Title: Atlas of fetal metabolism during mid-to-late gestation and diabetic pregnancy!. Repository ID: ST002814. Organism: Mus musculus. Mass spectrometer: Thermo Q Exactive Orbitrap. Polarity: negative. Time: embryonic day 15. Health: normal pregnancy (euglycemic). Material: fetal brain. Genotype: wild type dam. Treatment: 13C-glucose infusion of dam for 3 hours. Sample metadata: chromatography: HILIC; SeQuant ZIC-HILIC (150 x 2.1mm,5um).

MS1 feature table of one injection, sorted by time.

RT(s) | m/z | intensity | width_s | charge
846 | 170.995 | 1.2e5 | 313 | -
846 | 194.939 | 2.4e4 | 282 | -
853 | 358.836 | 2.9e4 | 53 | -
853 | 411.088 | 2.4e4 | 111 | -
853 | 208.933 | 2.0e4 | 161 | -
853 | 384.802 | 1.8e4 | 28 | -
853 | 313.929 | 1.2e4 | 197 | -
857 | 158.924 | 1.7e5 | 28 | -
857 | 340.838 | 1.4e5 | 25 | -
857 | 362.820 | 4.3e4 | 25 | -
857 | 178.914 | 3.0e4 | 25 | -
857 | 286.012 | 1.5e4 | 220 | -
857 | 388.890 | 1.4e4 | 238 | -
857 | 186.903 | 1.4e4 | 25 | -
857 | 380.818 | 1.4e4 | 28 | -
857 | 320.861 | 1.3e4 | 25 | -
857 | 551.926 | 1.3e4 | 14 | -
857 | 484.877 | 1.2e4 | 35 | -
864 | 182.897 | 5.6e4 | 39 | -
871 | 106.039 | 1.5e4 | 18 | -
871 | 240.869 | 1.4e4 | 146 | -
881 | 182.990 | 7.9e4 | 18 | -
881 | 182.938 | 5.4e4 | 18 | -
881 | 183.027 | 4.2e4 | 28 | -
881 | 132.983 | 1.6e4 | 252 | -
885 | 95.004 | 1.2e4 | 71 | -
889 | 398.822 | 8.3e4 | 25 | -
889 | 209.892 | 2.6e4 | 21 | -
889 | 198.907 | 2.1e4 | 25 | -
889 | 420.804 | 1.6e4 | 25 | -
892 | 182.996 | 2.3e4 | 46 | -
892 | 94.969 | 1.8e4 | 18 | -
892 | 142.961 | 1.7e4 | 293 | -
892 | 430.871 | 1.3e4 | 245 | -
896 | 182.935 | 8.7e4 | 21 | -
896 | 182.987 | 7.3e4 | 21 | -
899 | 183.029 | 5.8e4 | 127 | -
899 | 150.936 | 1.2e4 | 252 | -
903 | 182.938 | 6.1e4 | 53 | -
903 | 185.028 | 1.4e4 | 24 | -
903 | 258.890 | 1.2e4 | 289 | -
906 | 140.964 | 1.0e5 | 303 | -
906 | 235.952 | 5.9e4 | 162 | -
910 | 206.045 | 8.6e4 | 313 | -
910 | 268.070 | 2.4e4 | 269 | -
913 | 158.974 | 2.1e4 | 293 | -
913 | 182.981 | 2.0e4 | 25 | -
913 | 297.152 | 1.4e4 | 450 | -
913 | 165.942 | 1.3e4 | 300 | -
917 | 182.930 | 4.3e4 | 63 | -
917 | 234.931 | 1.5e4 | 273 | -
920 | 172.975 | 1.3e4 | 248 | -
924 | 176.940 | 2.8e4 | 303 | -
924 | 148.960 | 2.0e4 | 266 | -
935 | 214.932 | 1.5e4 | 273 | -
938 | 372.874 | 2.1e4 | 210 | -
945 | 252.943 | 2.2e4 | 220 | -
945 | 416.832 | 1.3e4 | 245 | -
949 | 182.954 | 7.4e4 | 186 | -
949 | 182.979 | 2.6e4 | 50 | -
952 | 123.945 | 3.7e4 | 35 | -
952 | 182.944 | 1.7e4 | 11 | -
956 | 182.898 | 3.9e4 | 109 | -
956 | 251.946 | 2.7e4 | 210 | -
956 | 184.931 | 2.5e4 | 98 | -
956 | 255.917 | 1.7e4 | 220 | -
956 | 184.894 | 1.2e4 | 74 | -
959 | 182.987 | 6.6e4 | 38 | -
959 | 184.985 | 2.4e4 | 17 | -
959 | 198.948 | 1.5e4 | 213 | -
959 | 141.965 | 1.4e4 | 293 | -
963 | 328.923 | 2.1e5 | 228 | -
963 | 392.862 | 3.8e4 | 210 | -
963 | 182.997 | 2.4e4 | 46 | -
963 | 354.902 | 1.3e4 | 217 | -
966 | 406.900 | 1.3e5 | 217 | 1
966 | 250.035 | 6.9e4 | 313 | -
966 | 414.843 | 3.2e4 | 221 | 1
966 | 190.917 | 1.3e4 | 249 | -
970 | 314.884 | 9.8e4 | 227 | -
973 | 394.858 | 1.2e4 | 206 | -
973 | 182.942 | 1.2e4 | 14 | -
977 | 238.889 | 1.9e4 | 69 | -
977 | 315.884 | 1.8e4 | 244 | -
977 | 408.899 | 1.4e4 | 214 | -
980 | 183.027 | 4.0e4 | 18 | -
980 | 305.993 | 1.4e4 | 276 | -
980 | 94.982 | 1.2e4 | 25 | -
987 | 330.920 | 2.3e4 | 185 | -
987 | 388.852 | 1.6e4 | 182 | -
987 | 292.915 | 1.6e4 | 164 | -
991 | 154.958 | 5.2e4 | 220 | -
991 | 232.936 | 1.4e4 | 203 | -
994 | 183.028 | 5.7e4 | 31 | -
994 | 329.923 | 3.4e4 | 203 | -
994 | 95.004 | 1.3e4 | 38 | -
998 | 172.916 | 1.5e4 | 290 | -
998 | 436.824 | 1.3e4 | 238 | -
1001 | 172.969 | 2.2e5 | 238 | -
1001 | 118.007 | 1.7e4 | 243 | -
1001 | 256.889 | 1.4e4 | 210 | -
1001 | 188.953 | 1.4e4 | 265 | -
1001 | 270.892 | 1.3e4 | 210 | -
1005 | 348.860 | 1.2e4 | 210 | -
1008 | 238.890 | 1.4e4 | 79 | -
1011 | 276.925 | 1.5e4 | 182 | -
1015 | 182.956 | 7.1e4 | 31 | -
1015 | 256.915 | 1.4e4 | 164 | -
1015 | 328.886 | 1.2e4 | 203 | -
1022 | 184.988 | 2.3e4 | 48 | -
1022 | 296.881 | 1.5e4 | 152 | -
1025 | 182.929 | 2.9e4 | 17 | -
1025 | 152.982 | 1.9e4 | 188 | -
1025 | 232.948 | 1.8e4 | 86 | -
1025 | 212.949 | 1.7e4 | 185 | -
1028 | 182.898 | 5.3e4 | 31 | -
1028 | 154.971 | 2.7e4 | 160 | -
1028 | 182.981 | 2.5e4 | 65 | -
1028 | 280.904 | 2.2e4 | 280 | -
1028 | 160.908 | 1.5e4 | 41 | -
1032 | 254.918 | 1.5e5 | 238 | -
1032 | 183.029 | 4.3e4 | 21 | -
1032 | 156.907 | 3.3e4 | 41 | -
1032 | 184.936 | 1.4e4 | 97 | -
1036 | 156.941 | 1.4e5 | 307 | -
1039 | 138.981 | 1.3e4 | 223 | -
1042 | 123.945 | 2.2e4 | 96 | -
1042 | 200.940 | 1.5e4 | 310 | -
1046 | 194.951 | 1.2e5 | 206 | -
1046 | 354.877 | 6.6e4 | 213 | -
1046 | 189.957 | 1.4e4 | 290 | -
1046 | 316.043 | 1.3e4 | 283 | -
1046 | 224.946 | 1.2e4 | 279 | -
1049 | 336.866 | 3.2e4 | 238 | -
1049 | 254.930 | 1.8e4 | 108 | -
1049 | 300.903 | 1.4e4 | 181 | -
1049 | 194.963 | 1.4e4 | 139 | -
1053 | 180.957 | 8.7e4 | 293 | 1
1053 | 182.896 | 5.4e4 | 17 | -
1053 | 294.910 | 4.6e4 | 149 | -
1053 | 290.028 | 4.1e4 | 296 | -
1053 | 94.969 | 1.7e4 | 86 | -
1056 | 222.914 | 1.1e5 | 286 | -
1056 | 376.859 | 4.9e4 | 89 | -
1056 | 260.922 | 2.1e4 | 55 | -
1056 | 332.872 | 1.4e4 | 41 | -
1056 | 192.974 | 1.2e4 | 195 | -
1063 | 272.018 | 2.5e4 | 303 | -
1063 | 276.900 | 2.4e4 | 89 | -
1063 | 320.889 | 1.5e4 | 97 | -
1063 | 520.807 | 1.5e4 | 160 | -
1067 | 182.935 | 9.3e4 | 68 | -
1067 | 246.929 | 9.0e4 | 86 | 1
1067 | 328.877 | 5.9e4 | 51 | -
1067 | 234.943 | 4.8e4 | 76 | -
1067 | 288.894 | 2.1e4 | 241 | -
1067 | 342.871 | 2.0e4 | 52 | -
1067 | 206.936 | 1.7e4 | 93 | -
1067 | 247.911 | 1.5e4 | 41 | -
1070 | 262.907 | 5.0e4 | 58 | -
1070 | 377.981 | 3.8e4 | 48 | -
1070 | 288.885 | 2.9e4 | 41 | -
1070 | 316.892 | 2.4e4 | 41 | -
1070 | 482.823 | 2.3e4 | 38 | -
1070 | 114.950 | 2.3e4 | 282 | -
1070 | 442.829 | 1.7e4 | 41 | -
1070 | 323.873 | 1.6e4 | 34 | -
1070 | 227.914 | 1.2e4 | 35 | -
1073 | 312.010 | 6.1e4 | 65 | -
1073 | 312.900 | 4.6e4 | 48 | -
1073 | 224.914 | 3.8e4 | 76 | -
1073 | 300.915 | 3.6e4 | 35 | -
1073 | 264.907 | 3.1e4 | 41 | -
1073 | 306.896 | 2.8e4 | 72 | -
1073 | 426.853 | 2.3e4 | 45 | -
1073 | 335.881 | 2.1e4 | 17 | -
1073 | 548.794 | 1.4e4 | 13 | -
1073 | 343.868 | 1.3e4 | 31 | -
1077 | 266.928 | 1.0e5 | 51 | -
1077 | 394.848 | 5.5e4 | 30 | -
1077 | 434.840 | 3.2e4 | 27 | -
1077 | 352.892 | 3.1e4 | 48 | -
1077 | 448.835 | 3.0e4 | 28 | -
1077 | 418.864 | 2.7e4 | 24 | -
1077 | 388.864 | 2.6e4 | 13 | -
1077 | 368.867 | 2.6e4 | 17 | -
1077 | 378.872 | 2.4e4 | 24 | -
1077 | 421.848 | 2.4e4 | 13 | -
1077 | 330.879 | 2.0e4 | 20 | -
1077 | 417.973 | 2.0e4 | 31 | -
1077 | 406.879 | 1.5e4 | 17 | -
1077 | 386.861 | 1.5e4 | 24 | -
1077 | 286.921 | 1.4e4 | 41 | -
1077 | 532.817 | 1.2e4 | 20 | -
1080 | 291.894 | 6.5e4 | 23 | -
1080 | 438.863 | 6.3e4 | 23 | -
1080 | 332.899 | 5.6e4 | 41 | -
1080 | 336.887 | 4.7e4 | 27 | -
1080 | 306.920 | 4.4e4 | 34 | -
1080 | 250.919 | 4.0e4 | 24 | -
1080 | 338.883 | 2.7e4 | 13 | -
1080 | 370.871 | 2.7e4 | 20 | -
1080 | 318.887 | 2.5e4 | 13 | -
1080 | 500.811 | 2.4e4 | 17 | -
1080 | 283.905 | 2.4e4 | 17 | -
1080 | 436.842 | 2.3e4 | 17 | -
1080 | 304.900 | 1.9e4 | 20 | -
1080 | 239.928 | 1.8e4 | 30 | -
1080 | 474.829 | 1.8e4 | 17 | -
1080 | 606.776 | 1.5e4 | 13 | -
1080 | 434.854 | 1.5e4 | 13 | -
1084 | 372.892 | 8.2e4 | 27 | -
1084 | 397.857 | 6.8e4 | 24 | -
1084 | 303.901 | 6.5e4 | 17 | -
1084 | 364.871 | 6.3e4 | 23 | -
1084 | 344.875 | 5.7e4 | 30 | -
1084 | 356.883 | 5.5e4 | 20 | -
1084 | 373.883 | 5.0e4 | 17 | -
1084 | 311.890 | 4.9e4 | 23 | -
1084 | 389.868 | 4.4e4 | 27 | -
1084 | 462.847 | 4.2e4 | 24 | -
1084 | 478.855 | 4.0e4 | 23 | -
1084 | 442.850 | 3.9e4 | 30 | -
1084 | 417.854 | 3.8e4 | 27 | -
1084 | 384.874 | 3.8e4 | 27 | -
1084 | 101.979 | 3.6e4 | 23 | -
1084 | 333.897 | 3.4e4 | 27 | -
1084 | 371.868 | 2.7e4 | 13 | -
1084 | 313.901 | 2.5e4 | 27 | -
1084 | 432.856 | 2.4e4 | 27 | -
1084 | 513.819 | 2.3e4 | 13 | -
1084 | 406.867 | 2.1e4 | 20 | -
1084 | 469.843 | 1.7e4 | 13 | -
1084 | 544.826 | 1.5e4 | 13 | -
1084 | 91.030 | 1.3e4 | 320 | -
1087 | 100.995 | 8.2e4 | 13 | -
1087 | 366.883 | 5.7e4 | 34 | -
1087 | 450.839 | 5.5e4 | 24 | -
1087 | 409.865 | 5.0e4 | 24 | 2
1087 | 503.821 | 4.6e4 | 20 | -
1087 | 495.832 | 4.5e4 | 27 | -
1087 | 419.865 | 4.3e4 | 24 | -
1087 | 399.868 | 4.2e4 | 24 | -
1087 | 515.828 | 3.9e4 | 24 | -
1087 | 538.818 | 3.8e4 | 27 | -
1087 | 523.817 | 3.4e4 | 27 | -
1087 | 470.834 | 3.1e4 | 20 | -
1087 | 556.802 | 3.1e4 | 27 | -
1087 | 576.799 | 3.1e4 | 27 | -
1087 | 472.847 | 2.8e4 | 27 | -
1087 | 568.810 | 2.7e4 | 20 | -
1087 | 346.886 | 2.7e4 | 24 | -
1087 | 320.902 | 2.3e4 | 23 | -
1087 | 578.811 | 1.7e4 | 20 | -
1087 | 210.079 | 1.7e4 | 30 | -
1090 | 314.898 | 7.8e4 | 34 | -
1090 | 707.765 | 6.5e4 | 24 | -
1090 | 548.814 | 4.1e4 | 30 | -
1090 | 386.879 | 4.0e4 | 24 | -
1090 | 580.309 | 3.8e4 | 20 | -
1090 | 485.836 | 3.5e4 | 27 | -
1090 | 686.273 | 3.2e4 | 24 | -
1090 | 611.795 | 2.9e4 | 17 | -
1090 | 439.861 | 2.6e4 | 20 | -
1090 | 735.747 | 1.8e4 | 17 | -
1093 | 546.822 | 1.9e5 | 31 | -
1093 | 100.995 | 1.6e5 | 20 | -
1093 | 908.703 | 8.9e4 | 24 | -
1093 | 453.848 | 8.4e4 | 24 | -
1093 | 505.832 | 6.7e4 | 24 | -
1093 | 100.987 | 6.4e4 | 41 | -
1093 | 760.746 | 6.0e4 | 20 | -
1093 | 613.295 | 4.6e4 | 24 | -
1093 | 558.814 | 4.3e4 | 24 | -
1093 | 452.850 | 4.1e4 | 27 | -
1093 | 123.002 | 4.0e4 | 27 | -
1093 | 873.373 | 3.9e4 | 17 | -
1093 | 644.781 | 3.7e4 | 20 | -
1093 | 697.763 | 3.1e4 | 13 | -
1093 | 184.953 | 2.5e4 | 68 | -
1093 | 682.766 | 2.4e4 | 17 | -
1093 | 855.720 | 2.3e4 | 17 | -
1093 | 664.777 | 2.2e4 | 17 | -
1093 | 782.070 | 2.1e4 | 17 | -
1093 | 704.760 | 2.1e4 | 20 | -
1093 | 185.153 | 1.7e4 | 542 | -
1093 | 148.060 | 1.2e4 | 453 | -
1097 | 579.807 | 2.2e5 | 24 | 1
1097 | 685.770 | 2.1e5 | 20 | -
1097 | 632.788 | 1.6e5 | 20 | 1
1097 | 654.784 | 1.3e5 | 24 | -
1097 | 771.739 | 1.3e5 | 20 | 1
1097 | 738.752 | 1.2e5 | 24 | 1
1097 | 791.735 | 1.1e5 | 20 | -
1097 | 100.987 | 1.0e5 | 31 | -
1097 | 122.980 | 9.3e4 | 27 | -
1097 | 877.703 | 8.7e4 | 17 | -
1097 | 101.010 | 8.5e4 | 20 | -
1097 | 802.736 | 7.6e4 | 20 | -
1097 | 601.801 | 7.2e4 | 24 | -
1097 | 844.718 | 6.9e4 | 17 | -
1097 | 696.773 | 6.7e4 | 20 | -
1097 | 122.961 | 6.5e4 | 20 | -
1097 | 124.000 | 5.9e4 | 31 | -
1097 | 754.078 | 5.2e4 | 20 | -
1097 | 356.902 | 5.1e4 | 31 | -
1097 | 897.700 | 5.1e4 | 20 | -
1097 | 813.730 | 5.0e4 | 17 | -
1097 | 732.089 | 5.0e4 | 17 | -
1097 | 652.786 | 4.8e4 | 31 | -
1097 | 749.758 | 4.8e4 | 17 | -
1097 | 983.668 | 4.7e4 | 14 | -
1097 | 767.409 | 4.7e4 | 17 | -
1097 | 643.793 | 4.6e4 | 24 | -
1097 | 860.042 | 4.5e4 | 14 | -
1097 | 789.399 | 4.5e4 | 17 | -
1097 | 122.962 | 4.5e4 | 14 | -
1097 | 719.259 | 4.3e4 | 17 | 2
1097 | 143.031 | 4.1e4 | 31 | -
1097 | 866.711 | 3.9e4 | 17 | -
1097 | 82.973 | 3.9e4 | 13 | -
1097 | 560.313 | 3.6e4 | 20 | 2
1097 | 100.989 | 3.4e4 | 24 | -
1097 | 832.709 | 3.4e4 | 20 | -
1097 | 772.241 | 3.3e4 | 17 | 2
1097 | 81.989 | 3.3e4 | 37 | -
1097 | 591.800 | 3.3e4 | 20 | -
1097 | 950.682 | 3.2e4 | 17 | -
1097 | 84.989 | 3.0e4 | 38 | -
1097 | 140.995 | 2.9e4 | 24 | -
1097 | 739.255 | 2.8e4 | 17 | 2
1097 | 717.758 | 2.7e4 | 24 | -
1097 | 99.005 | 2.6e4 | 44 | -
1097 | 295.404 | 2.5e4 | 31 | -
1097 | 769.765 | 2.4e4 | 17 | -
1097 | 810.725 | 2.4e4 | 24 | -
1097 | 970.674 | 2.2e4 | 17 | -
1097 | 91.637 | 2.1e4 | 13 | -
1097 | 359.890 | 2.1e4 | 31 | -
1097 | 246.960 | 1.9e4 | 561 | -
1097 | 399.881 | 1.8e4 | 20 | -
1100 | 145.982 | 2.3e5 | 24 | -
1100 | 96.987 | 2.1e5 | 24 | -
1100 | 200.956 | 1.7e5 | 61 | -
1100 | 134.984 | 1.6e5 | 38 | -
1100 | 100.000 | 1.5e5 | 31 | -
1100 | 484.848 | 1.4e5 | 31 | -
1100 | 277.923 | 1.2e5 | 34 | -
1100 | 182.987 | 1.1e5 | 27 | -
1100 | 268.923 | 1.0e5 | 31 | -
1100 | 378.884 | 9.7e4 | 31 | -
1100 | 182.955 | 8.2e4 | 127 | -
1100 | 237.931 | 8.0e4 | 24 | -
1100 | 683.435 | 7.6e4 | 20 | -
1100 | 526.825 | 7.5e4 | 24 | 1
1100 | 401.368 | 7.3e4 | 31 | -
1100 | 368.382 | 7.2e4 | 27 | 2
1100 | 348.386 | 7.2e4 | 31 | -
1100 | 187.954 | 6.2e4 | 20 | -
1100 | 178.974 | 5.6e4 | 38 | -
1100 | 246.941 | 4.9e4 | 24 | -
1100 | 343.895 | 4.7e4 | 34 | -
1100 | 253.926 | 4.5e4 | 20 | -
1100 | 666.277 | 4.2e4 | 17 | 2
1100 | 440.884 | 3.6e4 | 34 | -
1100 | 590.813 | 3.6e4 | 24 | -
1100 | 164.976 | 2.6e4 | 21 | -
1100 | 204.969 | 2.6e4 | 20 | -
1100 | 164.963 | 2.3e4 | 14 | -
1100 | 874.696 | 2.2e4 | 24 | -
1100 | 770.741 | 2.0e4 | 20 | -
1100 | 449.858 | 1.9e4 | 27 | -
1100 | 817.391 | 1.7e4 | 20 | -
1104 | 100.973 | 1.6e5 | 34 | -
1104 | 100.996 | 1.3e5 | 17 | -
1104 | 673.762 | 9.6e4 | 14 | -
1104 | 620.780 | 9.2e4 | 14 | -
1104 | 100.957 | 8.7e4 | 24 | -
1104 | 122.982 | 8.1e4 | 14 | -
1104 | 101.012 | 7.7e4 | 34 | -
1104 | 122.952 | 7.7e4 | 31 | -
1104 | 726.744 | 6.9e4 | 14 | -
1104 | 147.961 | 6.3e4 | 24 | -
1104 | 693.758 | 6.2e4 | 17 | 1
1104 | 160.963 | 6.0e4 | 37 | -
1104 | 122.971 | 6.0e4 | 27 | -
1104 | 746.743 | 5.5e4 | 17 | -
1104 | 640.775 | 5.5e4 | 14 | -
1104 | 100.970 | 4.9e4 | 41 | -
1104 | 779.726 | 4.8e4 | 14 | -
1104 | 165.972 | 4.7e4 | 24 | -
1104 | 799.724 | 4.3e4 | 17 | -
1104 | 100.988 | 4.1e4 | 24 | -
1104 | 100.991 | 3.9e4 | 24 | -
1104 | 852.710 | 3.7e4 | 20 | -
1104 | 715.750 | 3.3e4 | 27 | -
1104 | 99.041 | 3.3e4 | 34 | -
1104 | 100.979 | 3.2e4 | 41 | -
1104 | 758.748 | 3.2e4 | 27 | -
1104 | 166.979 | 3.1e4 | 27 | -
